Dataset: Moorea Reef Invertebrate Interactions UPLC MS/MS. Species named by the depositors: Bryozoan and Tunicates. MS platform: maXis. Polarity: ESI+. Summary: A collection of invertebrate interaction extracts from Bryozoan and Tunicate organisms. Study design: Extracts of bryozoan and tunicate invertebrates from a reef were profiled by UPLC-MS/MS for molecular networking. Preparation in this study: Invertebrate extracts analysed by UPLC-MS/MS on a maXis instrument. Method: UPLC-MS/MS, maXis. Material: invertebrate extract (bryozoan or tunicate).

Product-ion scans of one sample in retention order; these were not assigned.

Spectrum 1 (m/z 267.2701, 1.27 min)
100.992 | 5107 / 134.945 | 5000 / 135.949 | 4680 / 138.084 | 3618 / 142.991 | 4893 / 150.994 | 5532 / 159.031 | 3936 / 162.063 | 5640 / 164.922 | 5532 / 177.932 | 4788 / 182.939 | 6274 / 183.073 | 4468 / 192.972 | 4893 / 198.922 | 4468 / 200.939 | 5640 / 218.960 | 4468 / 220.957 | 5000 / 230.927 | 3831 / 231.929 | 6807 / 234.945 | 3936 / 236.946 | 4255 / 239.933 | 10000 / 244.912 | 3723 / 248.938 | 4788 / 248.963 | 4043 / 249.943 | 5215 / 252.949 | 4148 / 253.971 | 5215

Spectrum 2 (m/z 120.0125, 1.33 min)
60.947 | 8726 / 72.714 | 1277 / 104.911 | 10000

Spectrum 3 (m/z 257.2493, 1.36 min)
96.075 | 2009 / 138.962 | 2242 / 141.052 | 3037 / 149.013 | 2336 / 152.953 | 2524 / 167.923 | 2571 / 180.915 | 1776 / 185.912 | 1869 / 186.939 | 2477 / 194.909 | 2383 / 198.922 | 3130 / 198.956 | 2290 / 199.913 | 2009 / 200.910 | 2290 / 201.031 | 2664 / 203.912 | 2430 / 203.941 | 2103 / 206.111 | 2710 / 206.963 | 2009 / 216.928 | 2617 / 218.924 | 1869 / 222.925 | 2009 / 234.939 | 10000 / 235.940 | 2242 / 236.965 | 2383 / 238.954 | 1869 / 241.912 | 1869 / 254.962 | 1823

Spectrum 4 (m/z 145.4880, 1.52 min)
100.950 | 5000 / 106.965 | 3296 / 124.975 | 7046 / 133.979 | 5454 / 134.947 | 10000 / 135.938 | 4885

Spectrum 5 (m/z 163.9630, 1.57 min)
97.957 | 2937 / 97.991 | 2375 / 103.053 | 3188 / 104.009 | 2250 / 106.962 | 3625 / 107.964 | 4250 / 110.060 | 2563 / 114.000 | 2688 / 115.939 | 2625 / 115.971 | 3250 / 117.001 | 2688 / 122.015 | 2563 / 123.006 | 3625 / 124.023 | 3374 / 124.977 | 3125 / 127.945 | 3750 / 133.978 | 10000 / 134.945 | 4062 / 134.974 | 2688 / 135.007 | 2438 / 142.050 | 2688 / 142.978 | 3250 / 145.082 | 3188 / 145.949 | 6748 / 148.016 | 4062 / 152.955 | 2937 / 156.961 | 2312 / 163.965 | 4563

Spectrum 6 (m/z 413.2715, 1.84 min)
129.095 | 3333 / 149.125 | 4761 / 256.890 | 3713 / 268.944 | 3237 / 269.924 | 4570 / 274.890 | 6284 / 276.823 | 3237 / 277.753 | 3237 / 300.896 | 4666 / 304.179 | 3523 / 305.113 | 3237 / 306.867 | 3237 / 309.380 | 4666 / 316.994 | 3713 / 318.870 | 2952 / 324.055 | 5332 / 331.024 | 3333 / 334.365 | 3713 / 343.851 | 3713 / 345.250 | 4094 / 348.146 | 3523 / 350.861 | 3428 / 354.881 | 3523 / 359.191 | 3047 / 370.881 | 10000 / 370.926 | 4951 / 378.890 | 3809 / 392.857 | 4189

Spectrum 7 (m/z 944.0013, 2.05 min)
259.302 | 2637 / 265.226 | 1395 / 395.851 | 388 / 707.079 | 4109 / 751.319 | 2325 / 751.667 | 1938 / 793.694 | 3257 / 808.669 | 2170 / 811.335 | 2170 / 939.722 | 2637 / 943.994 | 10000

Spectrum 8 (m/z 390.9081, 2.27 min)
149.022 | 10000 / 217.043 | 3999 / 254.879 | 4475 / 310.872 | 3713 / 312.168 | 3904 / 312.874 | 4475 / 329.899 | 5522 / 330.181 | 3333 / 335.901 | 3523 / 337.091 | 4570 / 337.836 | 3237 / 338.893 | 5142 / 344.076 | 3333 / 346.041 | 4285 / 348.380 | 3047 / 350.905 | 4094 / 354.877 | 3333 / 358.377 | 4856 / 359.881 | 4761 / 360.863 | 4285 / 363.266 | 3428 / 369.349 | 4666 / 370.875 | 3142 / 372.899 | 6191 / 374.897 | 3237 / 382.919 | 4475 / 388.262 | 3333 / 388.893 | 3237

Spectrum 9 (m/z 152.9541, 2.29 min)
106.117 | 4167 / 116.931 | 10000 / 134.945 | 1459 / 136.935 | 5210

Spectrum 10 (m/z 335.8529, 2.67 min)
129.097 | 3960 / 137.058 | 4258 / 137.091 | 4158 / 145.096 | 4951 / 153.036 | 4753 / 162.103 | 4653 / 169.057 | 5146 / 183.033 | 4060 / 185.170 | 4456 / 195.075 | 5347 / 201.126 | 5146 / 217.022 | 4456 / 222.168 | 6436 / 237.119 | 4258 / 251.966 | 6235 / 254.850 | 6040 / 257.062 | 4753 / 263.111 | 5249 / 271.157 | 4653 / 283.906 | 4851 / 288.155 | 5146 / 288.884 | 5645 / 294.909 | 10000 / 296.890 | 4060 / 298.857 | 4851 / 301.186 | 4158 / 302.901 | 6733 / 333.700 | 6235

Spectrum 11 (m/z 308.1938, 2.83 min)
120.079 | 5166 / 134.943 | 4065 / 143.020 | 6045 / 159.091 | 4175 / 171.119 | 4944 / 176.117 | 4395 / 186.923 | 4504 / 188.110 | 4834 / 194.908 | 3845 / 195.918 | 6484 / 203.058 | 5493 / 204.800 | 5933 / 211.908 | 4724 / 215.137 | 4834 / 223.891 | 6265 / 231.935 | 3845 / 236.939 | 4285 / 242.144 | 6152 / 248.992 | 3845 / 251.171 | 4285 / 251.919 | 4614 / 260.171 | 10000 / 263.147 | 3955 / 269.921 | 4395 / 275.973 | 7363 / 286.190 | 3845 / 286.910 | 6265 / 299.900 | 5493

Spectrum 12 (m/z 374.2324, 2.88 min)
65.980 | 10000 / 120.080 | 6807 / 121.088 | 5835 / 129.097 | 5693 / 131.055 | 6250 / 134.947 | 5693 / 138.096 | 6387 / 158.090 | 5972 / 194.870 | 7778 / 201.113 | 5693 / 203.092 | 7778 / 212.896 | 6250 / 221.114 | 6807 / 227.084 | 6250 / 231.091 | 5693 / 235.905 | 7085 / 243.129 | 6387 / 256.125 | 7222 / 268.130 | 6113 / 315.862 | 7778 / 316.180 | 5972 / 327.109 | 7085 / 335.851 | 6807 / 336.390 | 7778 / 343.026 | 6387 / 343.217 | 6387 / 354.882 | 8193 / 356.892 | 10000

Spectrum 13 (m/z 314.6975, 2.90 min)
112.091 | 2634 / 117.070 | 2935 / 129.099 | 3232 / 130.121 | 2695 / 133.085 | 3054 / 139.049 | 2634 / 157.114 | 2634 / 174.135 | 4192 / 181.106 | 2874 / 183.086 | 3054 / 186.097 | 2874 / 186.159 | 2695 / 197.055 | 2754 / 210.041 | 3413 / 216.010 | 2576 / 216.920 | 2874 / 219.058 | 3354 / 240.105 | 2993 / 259.126 | 2634 / 260.915 | 2993 / 275.880 | 2634 / 276.909 | 6826 / 281.081 | 2935 / 282.156 | 2695 / 294.917 | 10000 / 296.910 | 2874 / 302.904 | 3174 / 312.924 | 4551

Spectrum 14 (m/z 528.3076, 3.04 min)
142.103 | 2271 / 155.083 | 3574 / 156.078 | 4976 / 173.129 | 2319 / 186.121 | 2319 / 220.116 | 2319 / 224.094 | 2319 / 234.106 | 2174 / 261.134 | 2174 / 263.089 | 2416 / 273.175 | 2271 / 274.927 | 2125 / 282.858 | 2849 / 302.133 | 10000 / 303.138 | 2271 / 318.171 | 2849 / 348.172 | 2416 / 362.831 | 2319 / 396.655 | 2271 / 397.856 | 2610 / 405.975 | 2416 / 406.865 | 2610 / 415.224 | 4058 / 449.157 | 2610 / 479.179 | 2512 / 480.220 | 2319 / 486.749 | 2222 / 524.822 | 2174

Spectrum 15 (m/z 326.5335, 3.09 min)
110.070 | 5317 / 117.092 | 5000 / 129.105 | 10000 / 137.128 | 5215 / 159.075 | 5317 / 170.062 | 5107 / 171.189 | 5850 / 176.106 | 5425 / 184.070 | 4788 / 199.107 | 4788 / 200.141 | 5747 / 212.931 | 6064 / 227.819 | 5317 / 230.930 | 5747 / 241.059 | 5425 / 243.132 | 5425 / 246.906 | 5317 / 258.921 | 6382 / 264.902 | 5000 / 270.918 | 5215 / 276.929 | 5640 / 277.091 | 6274 / 281.135 | 6064 / 282.186 | 7236 / 284.128 | 6807 / 285.288 | 5850 / 289.121 | 5107 / 308.936 | 5317

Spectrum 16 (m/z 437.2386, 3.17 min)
99.043 | 6514 / 116.074 | 8183 / 121.029 | 6666 / 131.112 | 7426 / 149.026 | 6820 / 162.080 | 6514 / 170.062 | 7123 / 221.171 | 6514 / 230.091 | 6666 / 230.115 | 7123 / 253.161 | 6972 / 258.125 | 7275 / 265.093 | 7123 / 294.124 | 8940 / 300.903 | 6666 / 311.877 | 8183 / 312.375 | 6666 / 320.210 | 8032 / 324.893 | 10000 / 328.889 | 7123 / 346.053 | 6820 / 347.868 | 7123 / 358.325 | 6666 / 368.887 | 7577 / 373.032 | 9849 / 381.003 | 6514 / 385.228 | 7275 / 400.841 | 6514

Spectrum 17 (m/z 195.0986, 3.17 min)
110.012 | 1482 / 112.032 | 1852 / 116.931 | 2275 / 130.830 | 2434 / 134.945 | 2117 / 135.051 | 2063 / 136.946 | 1693 / 137.026 | 2328 / 138.952 | 4180 / 139.037 | 2275 / 139.155 | 847 / 140.955 | 2698 / 142.986 | 3440 / 148.078 | 1164 / 151.055 | 1904 / 156.971 | 3967 / 158.970 | 3545 / 166.966 | 1641 / 170.963 | 2646 / 172.052 | 900 / 174.855 | 2698 / 174.974 | 10000 / 175.906 | 1058 / 176.978 | 1904 / 186.132 | 265

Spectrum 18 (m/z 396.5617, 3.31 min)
127.089 | 4788 / 187.098 | 5850 / 201.124 | 5215 / 219.140 | 5215 / 229.154 | 7129 / 229.214 | 5000 / 247.879 | 4680 / 255.922 | 5532 / 257.177 | 6172 / 265.965 | 6172 / 268.935 | 4893 / 286.170 | 10000 / 287.214 | 5532 / 292.020 | 5532 / 294.176 | 4468 / 298.933 | 6914 / 299.212 | 6382 / 314.196 | 4788 / 321.008 | 6489 / 329.881 | 5532 / 337.164 | 6064 / 338.916 | 4680 / 341.381 | 4893 / 351.111 | 4893 / 357.208 | 4788 / 359.882 | 4575 / 369.174 | 6704 / 377.896 | 4788

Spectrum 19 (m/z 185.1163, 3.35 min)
88.956 | 2715 / 97.993 | 2620 / 104.956 | 4048 / 106.961 | 1952 / 115.968 | 10000 / 120.943 | 2142 / 122.971 | 1904 / 123.046 | 2428 / 124.972 | 2905 / 127.941 | 1952 / 128.937 | 2190 / 130.071 | 1809 / 130.966 | 2095 / 133.979 | 8379 / 134.043 | 2761 / 134.945 | 1714 / 134.984 | 2715 / 136.944 | 2380 / 138.969 | 2238 / 142.990 | 2571 / 150.957 | 2380 / 154.935 | 2952 / 154.979 | 1476 / 156.972 | 3523 / 157.011 | 1714 / 172.945 | 2571 / 174.981 | 3477 / 175.974 | 1571

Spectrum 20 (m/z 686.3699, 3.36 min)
55.915 | 5078 / 116.068 | 8097 / 148.894 | 9046 / 156.075 | 8571 / 184.081 | 7779 / 185.135 | 9046 / 213.085 | 8571 / 216.133 | 7299 / 229.157 | 5714 / 250.104 | 5237 / 263.102 | 7935 / 299.160 | 5237 / 422.192 | 8415 / 429.279 | 8253 / 450.853 | 7617 / 475.147 | 5714 / 484.335 | 7143 / 488.348 | 6507 / 488.726 | 10000 / 512.718 | 5871 / 515.266 | 4922 / 518.209 | 5237 / 534.039 | 5714 / 543.318 | 5871 / 564.915 | 5396 / 622.248 | 6189 / 625.830 | 5555 / 626.756 | 4922

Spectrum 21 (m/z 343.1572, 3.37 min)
119.083 | 697 / 146.102 | 516 / 155.083 | 555 / 163.044 | 878 / 164.001 | 516 / 176.101 | 826 / 181.151 | 568 / 182.119 | 516 / 185.167 | 710 / 213.884 | 813 / 251.897 | 606 / 252.908 | 516 / 258.905 | 620 / 267.163 | 516 / 293.174 | 658 / 301.877 | 800 / 311.109 | 645 / 311.992 | 555 / 312.109 | 2129 / 313.118 | 2825 / 313.924 | 529 / 314.128 | 1484 / 314.178 | 761 / 316.138 | 594 / 324.911 | 684 / 326.130 | 1652 / 327.140 | 568 / 343.153 | 10000

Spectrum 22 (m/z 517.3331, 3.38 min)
112.110 | 1880 / 129.097 | 1520 / 135.003 | 2080 / 158.065 | 1960 / 169.137 | 2080 / 172.958 | 1760 / 201.122 | 1520 / 214.082 | 1920 / 215.118 | 4961 / 222.077 | 1760 / 248.145 | 1720 / 270.151 | 1680 / 275.105 | 1920 / 278.102 | 1680 / 286.189 | 10000 / 383.087 | 1680 / 386.474 | 2200 / 390.362 | 1600 / 399.373 | 1639 / 410.830 | 1600 / 414.813 | 1639 / 422.412 | 1960 / 438.826 | 1520 / 446.278 | 1600 / 451.161 | 1560 / 451.478 | 1560 / 494.791 | 2159 / 515.299 | 1880

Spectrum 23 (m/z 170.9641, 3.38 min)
88.952 | 4380 / 106.960 | 3555 / 116.929 | 3718 / 118.926 | 3718 / 122.955 | 2727 / 128.064 | 413 / 133.979 | 4629 / 134.941 | 6035 / 136.045 | 3884 / 140.050 | 3306 / 142.048 | 10000 / 142.986 | 4050 / 143.084 | 2148 / 145.080 | 1653 / 152.951 | 2976 / 153.005 | 2479 / 154.947 | 3801 / 155.063 | 2644 / 156.080 | 4050 / 163.062 | 3967 / 169.072 | 2067

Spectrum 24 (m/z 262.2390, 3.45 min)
62.094 | 4087 / 112.114 | 3650 / 113.111 | 3284 / 123.117 | 3870 / 130.068 | 10000 / 130.878 | 3284 / 131.067 | 7881 / 134.941 | 3213 / 141.041 | 4014 / 146.061 | 3140 / 159.092 | 3284 / 162.928 | 3940 / 174.012 | 3940 / 191.938 | 3503 / 200.201 | 5620 / 200.919 | 3650 / 208.046 | 4453 / 212.917 | 3430 / 213.934 | 3870 / 215.020 | 3213 / 216.117 | 3140 / 217.944 | 4233 / 232.939 | 4233 / 232.961 | 3284 / 234.951 | 3430 / 236.950 | 3723 / 242.928 | 4744 / 245.901 | 3140

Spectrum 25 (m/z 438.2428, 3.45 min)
97.989 | 7423 / 129.102 | 7423 / 148.059 | 7098 / 159.079 | 7260 / 183.117 | 7423 / 213.077 | 9193 / 229.157 | 7580 / 243.136 | 7260 / 245.072 | 6936 / 252.115 | 7260 / 272.939 | 7260 / 284.142 | 10000 / 293.171 | 9518 / 322.911 | 6936 / 323.283 | 8549 / 323.669 | 8067 / 331.224 | 8711 / 333.875 | 7098 / 334.871 | 7098 / 338.408 | 7260 / 347.179 | 7260 / 350.866 | 6773 / 364.858 | 6936 / 386.373 | 7905 / 392.346 | 9680 / 394.864 | 8549 / 397.694 | 7098 / 398.250 | 8549

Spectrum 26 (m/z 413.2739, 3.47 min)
133.062 | 5674 / 147.121 | 5947 / 157.138 | 6758 / 170.057 | 6621 / 185.105 | 5269 / 227.153 | 5405 / 229.127 | 5947 / 242.011 | 5269 / 260.961 | 5405 / 274.899 | 6621 / 278.082 | 5674 / 290.124 | 6216 / 295.200 | 7295 / 314.841 | 5405 / 316.841 | 6079 / 324.224 | 6079 / 326.862 | 7295 / 329.885 | 5811 / 335.862 | 6758 / 340.904 | 5947 / 341.232 | 6353 / 352.862 | 10000 / 359.234 | 6353 / 360.411 | 8379 / 361.253 | 6621 / 368.193 | 5269 / 370.883 | 7705 / 390.331 | 5269

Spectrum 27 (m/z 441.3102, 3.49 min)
116.075 | 2126 / 123.116 | 1810 / 129.104 | 2172 / 129.122 | 2578 / 184.943 | 2262 / 185.162 | 10000 / 199.110 | 2354 / 207.106 | 2399 / 213.079 | 1810 / 213.158 | 3892 / 227.168 | 2172 / 229.157 | 3936 / 241.065 | 2036 / 266.040 | 2036 / 281.158 | 2217 / 283.207 | 1991 / 297.906 | 1720 / 303.188 | 2036 / 307.198 | 1720 / 316.884 | 2126 / 326.867 | 2489 / 328.910 | 1765 / 331.248 | 1720 / 335.381 | 1991 / 339.128 | 1720 / 355.099 | 1810 / 357.107 | 2036 / 416.843 | 1765

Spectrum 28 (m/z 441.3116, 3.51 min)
95.089 | 4370 / 116.076 | 3276 / 129.100 | 6973 / 130.056 | 3445 / 155.046 | 3110 / 185.097 | 3445 / 185.163 | 10000 / 197.053 | 3950 / 213.161 | 7480 / 214.164 | 3110 / 226.913 | 3530 / 255.162 | 5210 / 260.984 | 3530 / 282.899 | 3613 / 311.073 | 3696 / 318.043 | 3613 / 333.075 | 4119 / 333.224 | 4202 / 349.700 | 5044 / 356.171 | 3110 / 362.877 | 3193 / 365.142 | 3613 / 380.961 | 4285 / 386.259 | 3950 / 394.820 | 4285 / 395.828 | 3362 / 421.845 | 4033 / 439.176 | 4790

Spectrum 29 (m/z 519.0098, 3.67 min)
161.087 | 2856 / 189.085 | 4202 / 199.172 | 4707 / 246.016 | 4790 / 296.260 | 4370 / 302.085 | 5044 / 328.110 | 2688 / 375.229 | 3025 / 378.159 | 2942 / 395.486 | 2856 / 397.373 | 2942 / 404.485 | 10000 / 410.880 | 2856 / 419.291 | 3193 / 424.475 | 3950 / 434.798 | 2942 / 442.493 | 5376 / 449.233 | 4622 / 450.283 | 3865 / 451.494 | 4873 / 459.232 | 3613 / 460.781 | 3865 / 480.495 | 4033 / 484.904 | 2773 / 489.496 | 3193 / 498.314 | 3865 / 498.488 | 3696 / 507.503 | 4119

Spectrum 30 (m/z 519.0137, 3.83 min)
118.091 | 3088 / 120.081 | 2686 / 140.074 | 3289 / 156.088 | 3020 / 230.118 | 2551 / 284.215 | 3623 / 291.901 | 2886 / 328.196 | 2751 / 328.694 | 3020 / 342.897 | 2551 / 367.125 | 2751 / 375.164 | 3354 / 386.470 | 2416 / 398.821 | 2751 / 406.239 | 3960 / 416.145 | 3354 / 424.474 | 3354 / 441.020 | 2751 / 442.483 | 10000 / 443.116 | 3154 / 446.652 | 2686 / 451.486 | 3223 / 481.297 | 2820 / 494.215 | 3423 / 507.502 | 3826 / 508.479 | 2686 / 516.169 | 3826 / 516.223 | 2416

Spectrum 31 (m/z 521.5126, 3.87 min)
159.059 | 4399 / 183.076 | 5098 / 277.108 | 4600 / 282.203 | 5098 / 333.202 | 3999 / 359.878 | 4600 / 390.865 | 6602 / 395.483 | 5098 / 406.861 | 3999 / 407.880 | 3899 / 413.265 | 4099 / 432.371 | 4199 / 437.082 | 5298 / 437.215 | 3899 / 442.525 | 4800 / 442.973 | 5298 / 445.245 | 4399 / 449.932 | 5898 / 451.478 | 5801 / 456.185 | 3999 / 484.220 | 3899 / 498.487 | 4700 / 498.989 | 4099 / 499.478 | 5801 / 507.497 | 10000 / 508.497 | 4700 / 509.238 | 3999 / 509.313 | 3999

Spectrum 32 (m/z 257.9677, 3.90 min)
73.918 | 4600 / 116.001 | 3701 / 133.082 | 4800 / 138.101 | 3601 / 139.907 | 5000 / 146.995 | 4500 / 151.011 | 3601 / 170.966 | 5098 / 173.102 | 3601 / 174.989 | 4299 / 179.013 | 5000 / 181.052 | 5498 / 187.124 | 3899 / 188.039 | 3701 / 192.012 | 3799 / 197.136 | 4099 / 200.910 | 5000 / 216.940 | 4199 / 217.938 | 3899 / 218.916 | 4500 / 221.011 | 4900 / 223.966 | 5898 / 230.919 | 3701 / 234.947 | 10000 / 236.954 | 3899 / 252.949 | 4199 / 254.968 | 4299 / 256.265 | 4099

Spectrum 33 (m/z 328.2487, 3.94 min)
81.889 | 8362 / 122.075 | 7376 / 129.097 | 7376 / 130.080 | 6720 / 140.960 | 8362 / 154.949 | 6720 / 162.007 | 8362 / 169.116 | 7213 / 169.917 | 7050 / 192.876 | 7539 / 209.947 | 7539 / 211.211 | 10000 / 214.909 | 6394 / 234.904 | 7539 / 242.875 | 6064 / 245.087 | 7213 / 245.888 | 8688 / 256.903 | 6231 / 259.907 | 8362 / 263.903 | 7213 / 270.889 | 7213 / 270.912 | 7213 / 276.899 | 7539 / 287.899 | 8199 / 289.040 | 6064 / 292.901 | 7869 / 307.889 | 8525 / 322.157 | 6557

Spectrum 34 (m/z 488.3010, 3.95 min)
112.049 | 1947 / 167.102 | 2080 / 185.170 | 2168 / 227.171 | 1903 / 230.126 | 2389 / 290.890 | 1947 / 309.115 | 1814 / 313.949 | 1903 / 314.862 | 1770 / 328.377 | 1991 / 328.893 | 2610 / 333.076 | 2700 / 337.124 | 1770 / 343.099 | 1903 / 351.155 | 1903 / 355.857 | 2080 / 358.002 | 2345 / 370.869 | 1947 / 374.817 | 1991 / 376.876 | 1903 / 386.669 | 2434 / 394.843 | 1814 / 403.790 | 1858 / 428.836 | 3054 / 452.172 | 2080 / 470.286 | 3098 / 480.264 | 2212 / 488.298 | 10000

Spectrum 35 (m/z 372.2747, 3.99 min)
149.986 | 1691 / 156.081 | 1455 / 159.081 | 2817 / 167.082 | 2629 / 170.189 | 2441 / 179.954 | 1409 / 192.111 | 1877 / 216.030 | 2253 / 250.935 | 2159 / 251.906 | 2441 / 253.091 | 2019 / 255.829 | 1409 / 263.128 | 2159 / 266.240 | 1549 / 271.032 | 1455 / 286.873 | 2019 / 298.905 | 1503 / 307.867 | 1831 / 318.859 | 1597 / 326.243 | 1737 / 334.274 | 1925 / 354.889 | 3428 / 355.229 | 1643 / 355.882 | 2910 / 356.873 | 2347 / 358.148 | 1737 / 370.237 | 1503 / 372.273 | 10000

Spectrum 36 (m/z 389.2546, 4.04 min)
120.090 | 3760 / 129.068 | 3760 / 149.022 | 10000 / 158.923 | 2905 / 193.910 | 3589 / 195.111 | 4272 / 201.090 | 4700 / 206.025 | 4443 / 213.082 | 2734 / 232.966 | 2991 / 247.112 | 4272 / 252.914 | 4443 / 272.111 | 4016 / 276.869 | 2991 / 279.892 | 3760 / 284.302 | 2649 / 290.920 | 3845 / 295.860 | 3760 / 301.052 | 4358 / 304.835 | 4700 / 308.940 | 3931 / 325.019 | 2649 / 358.046 | 4358 / 364.904 | 3418 / 370.252 | 4016 / 375.927 | 2991 / 387.232 | 4358 / 389.254 | 9487

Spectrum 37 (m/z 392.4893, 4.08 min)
120.086 | 5791 / 149.022 | 7192 / 187.146 | 4473 / 189.050 | 4473 / 194.981 | 3860 / 216.119 | 4736 / 219.099 | 3948 / 231.019 | 6577 / 232.022 | 10000 / 233.015 | 4299 / 271.050 | 4912 / 273.136 | 4124 / 278.879 | 4299 / 282.007 | 4299 / 289.092 | 4561 / 309.206 | 4385 / 313.206 | 3860 / 316.903 | 3772 / 317.668 | 4036 / 321.947 | 9385 / 322.122 | 3860 / 328.014 | 4299 / 334.413 | 4385 / 334.879 | 4211 / 334.912 | 4473 / 337.874 | 4299 / 360.876 | 4561 / 370.257 | 4211

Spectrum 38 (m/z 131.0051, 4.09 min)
59.235 | 2910 / 116.931 | 10000

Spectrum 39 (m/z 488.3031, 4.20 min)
134.943 | 5587 / 147.121 | 6364 / 159.087 | 5842 / 184.073 | 5973 / 221.123 | 6103 / 223.026 | 6234 / 244.169 | 6103 / 261.977 | 7663 / 266.299 | 6886 / 309.759 | 6755 / 318.135 | 6886 / 332.096 | 10000 / 346.875 | 5587 / 368.890 | 5326 / 375.804 | 5842 / 386.869 | 5326 / 392.839 | 6234 / 400.121 | 5717 / 409.344 | 7016 / 413.260 | 8832 / 415.261 | 5326 / 429.850 | 5456 / 442.174 | 6364 / 446.871 | 8832 / 448.870 | 5326 / 452.299 | 5456 / 470.321 | 8054 / 471.279 | 5456

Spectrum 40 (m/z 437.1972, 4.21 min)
130.943 | 10000 / 138.131 | 4634 / 180.048 | 4880 / 185.067 | 5975 / 189.039 | 5246 / 198.123 | 5366 / 203.030 | 5123 / 223.918 | 7073 / 237.132 | 4757 / 267.095 | 4757 / 272.154 | 4634 / 286.880 | 8170 / 297.954 | 6832 / 307.135 | 4880 / 324.897 | 6953 / 326.160 | 4880 / 329.369 | 6341 / 331.213 | 5855 / 336.672 | 5975 / 342.897 | 5612 / 358.036 | 6341 / 362.017 | 5123 / 377.166 | 4757 / 378.871 | 5489 / 396.220 | 4880 / 402.843 | 4880 / 407.194 | 5366 / 414.082 | 4880

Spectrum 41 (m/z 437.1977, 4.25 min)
104.114 | 1660 / 133.064 | 1660 / 180.071 | 1702 / 206.071 | 1660 / 227.036 | 1868 / 228.182 | 1702 / 240.103 | 2241 / 264.970 | 2200 / 265.884 | 2200 / 276.171 | 2490 / 296.894 | 1951 / 304.131 | 1951 / 308.856 | 2158 / 314.238 | 1660 / 323.880 | 1743 / 330.029 | 2158 / 331.208 | 1785 / 332.894 | 2449 / 344.925 | 2075 / 350.377 | 1743 / 358.932 | 1702 / 365.233 | 1702 / 368.878 | 2490 / 372.852 | 2075 / 383.835 | 1785 / 419.203 | 2200 / 423.132 | 2366 / 437.195 | 10000

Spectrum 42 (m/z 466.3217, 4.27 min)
96.081 | 2588 / 109.102 | 2837 / 135.079 | 2686 / 156.061 | 2935 / 161.145 | 2737 / 177.116 | 2637 / 197.128 | 2438 / 199.146 | 5723 / 201.175 | 2588 / 203.149 | 2537 / 207.097 | 2588 / 212.122 | 3582 / 213.161 | 4229 / 227.144 | 4031 / 230.164 | 2588 / 234.124 | 2935 / 241.190 | 2388 / 295.245 | 2438 / 319.236 | 8706 / 320.253 | 2686 / 334.158 | 2488 / 336.861 | 2537 / 337.250 | 5522 / 369.835 | 2388 / 393.110 | 2438 / 406.845 | 3135 / 412.285 | 10000 / 428.859 | 2986

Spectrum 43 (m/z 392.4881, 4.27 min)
146.080 | 1349 / 189.096 | 1403 / 194.114 | 1376 / 194.989 | 1508 / 230.017 | 5503 / 231.014 | 10000 / 232.016 | 5635 / 244.163 | 1455 / 249.133 | 1482 / 268.951 | 1243 / 270.931 | 1243 / 275.861 | 1164 / 276.885 | 1614 / 276.945 | 1296 / 278.883 | 1772 / 280.898 | 1508 / 286.877 | 1217 / 323.942 | 1984 / 325.938 | 1323 / 335.177 | 1428 / 344.870 | 1349 / 349.904 | 1403 / 361.873 | 1164 / 362.289 | 1190 / 363.047 | 1164 / 373.932 | 1852 / 374.921 | 1403 / 390.359 | 1376

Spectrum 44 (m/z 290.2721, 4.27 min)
76.021 | 2712 / 89.080 | 2234 / 94.928 | 2500 / 102.099 | 2820 / 118.082 | 2234 / 128.067 | 2925 / 132.104 | 2925 / 135.040 | 2712 / 138.122 | 2181 / 150.114 | 2394 / 152.950 | 3245 / 157.972 | 2766 / 158.928 | 2394 / 178.920 | 2394 / 184.213 | 2500 / 196.035 | 2394 / 198.924 | 2340 / 211.069 | 2340 / 211.914 | 3298 / 223.154 | 2554 / 228.230 | 10000 / 229.118 | 2288 / 229.232 | 2554 / 241.124 | 2446 / 242.255 | 3191 / 270.319 | 3298 / 272.255 | 2394 / 272.315 | 2234

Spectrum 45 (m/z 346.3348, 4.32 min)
144.118 | 5728 / 145.104 | 3689 / 146.121 | 4563 / 186.901 | 3787 / 203.087 | 3108 / 209.126 | 4370 / 213.126 | 3787 / 214.076 | 3010 / 215.890 | 5728 / 219.040 | 3010 / 223.924 | 5435 / 227.054 | 3203 / 231.076 | 5146 / 234.100 | 4370 / 235.902 | 3884 / 237.877 | 3884 / 248.935 | 3108 / 251.846 | 3496 / 260.916 | 6602 / 282.167 | 3108 / 284.293 | 10000 / 285.296 | 3979 / 286.305 | 5342 / 287.899 | 4854 / 302.884 | 6406 / 318.178 | 3108 / 324.163 | 3591 / 332.150 | 3010

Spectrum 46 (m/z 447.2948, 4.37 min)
122.072 | 1123 / 143.081 | 1205 / 157.016 | 986 / 185.040 | 1151 / 194.109 | 1096 / 201.161 | 1041 / 209.131 | 1123 / 229.166 | 1151 / 244.903 | 1260 / 259.113 | 1041 / 290.062 | 1069 / 290.892 | 1425 / 296.246 | 1041 / 312.031 | 1315 / 318.891 | 1014 / 319.246 | 1398 / 331.212 | 1644 / 344.330 | 1178 / 346.796 | 1151 / 349.982 | 1479 / 359.878 | 1425 / 368.879 | 1041 / 386.911 | 1178 / 423.353 | 1561 / 430.846 | 1151 / 444.338 | 1014 / 445.253 | 1260 / 447.291 | 10000

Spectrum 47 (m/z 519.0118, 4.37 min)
120.076 | 6875 / 130.100 | 7188 / 169.101 | 5781 / 222.017 | 5781 / 385.047 | 8438 / 391.231 | 6094 / 393.863 | 6250 / 395.483 | 6406 / 399.118 | 6719 / 400.821 | 7344 / 406.495 | 6875 / 417.752 | 9062 / 422.158 | 7969 / 424.495 | 7031 / 427.278 | 6719 / 428.183 | 6719 / 431.858 | 7344 / 433.492 | 9688 / 450.878 | 10000 / 458.184 | 6094 / 461.891 | 8906 / 481.680 | 8281 / 489.177 | 9375 / 498.494 | 8281 / 498.526 | 6562 / 500.282 | 5938 / 503.188 | 7344 / 507.488 | 8281

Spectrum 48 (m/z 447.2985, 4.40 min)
121.105 | 3716 / 198.185 | 3806 / 200.093 | 3628 / 203.104 | 3982 / 205.087 | 4602 / 222.035 | 3894 / 228.110 | 4248 / 238.254 | 3982 / 255.210 | 3628 / 296.877 | 5308 / 334.846 | 3982 / 338.898 | 5664 / 341.241 | 3806 / 345.154 | 4868 / 354.904 | 3540 / 355.864 | 3540 / 359.192 | 4690 / 359.863 | 3806 / 367.117 | 3716 / 374.817 | 3982 / 374.936 | 3982 / 385.399 | 3894 / 391.031 | 3716 / 391.385 | 5664 / 413.868 | 3982 / 417.241 | 4336 / 445.321 | 3628 / 447.292 | 10000

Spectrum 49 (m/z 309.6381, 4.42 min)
135.079 | 3999 / 137.061 | 3889 / 193.116 | 4333 / 211.859 | 6445 / 215.041 | 5557 / 216.218 | 4443 / 217.902 | 7446 / 225.042 | 4111 / 230.876 | 5669 / 231.009 | 4443 / 233.905 | 4111 / 248.195 | 3999 / 249.149 | 5776 / 256.938 | 4443 / 260.906 | 4443 / 264.168 | 4556 / 269.036 | 4221 / 269.921 | 6221 / 270.915 | 5000 / 271.147 | 4333 / 271.918 | 4666 / 273.955 | 5332 / 276.914 | 7334 / 281.035 | 4443 / 288.925 | 6890 / 294.855 | 5444 / 294.920 | 10000 / 295.706 | 3999

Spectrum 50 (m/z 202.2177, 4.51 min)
116.931 | 3474 / 118.959 | 4321 / 122.948 | 4832 / 131.903 | 3135 / 134.943 | 3982 / 138.958 | 3389 / 139.949 | 5000 / 140.959 | 5254 / 140.976 | 2627 / 141.965 | 3728 / 144.955 | 4067 / 145.063 | 3899 / 150.955 | 3220 / 154.183 | 3474 / 156.946 | 4153 / 156.976 | 4153 / 158.970 | 10000 / 159.965 | 3474 / 166.968 | 1271 / 168.974 | 4238 / 176.979 | 7627 / 186.969 | 3813 / 194.903 | 3560 / 194.989 | 2966

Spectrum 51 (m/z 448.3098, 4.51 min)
135.102 | 4314 / 171.114 | 5195 / 181.031 | 4902 / 210.145 | 5098 / 214.009 | 4216 / 223.139 | 4607 / 243.188 | 5293 / 257.154 | 4019 / 261.189 | 3823 / 266.062 | 4607 / 267.130 | 4314 / 268.224 | 10000 / 273.099 | 4509 / 275.913 | 4902 / 284.127 | 4805 / 293.773 | 4902 / 317.093 | 4707 / 318.898 | 4314 / 323.938 | 4707 / 339.949 | 4707 / 341.230 | 4412 / 344.317 | 4019 / 345.324 | 4509 / 356.144 | 4119 / 357.986 | 3921 / 372.195 | 5391 / 379.847 | 4019 / 445.207 | 4805
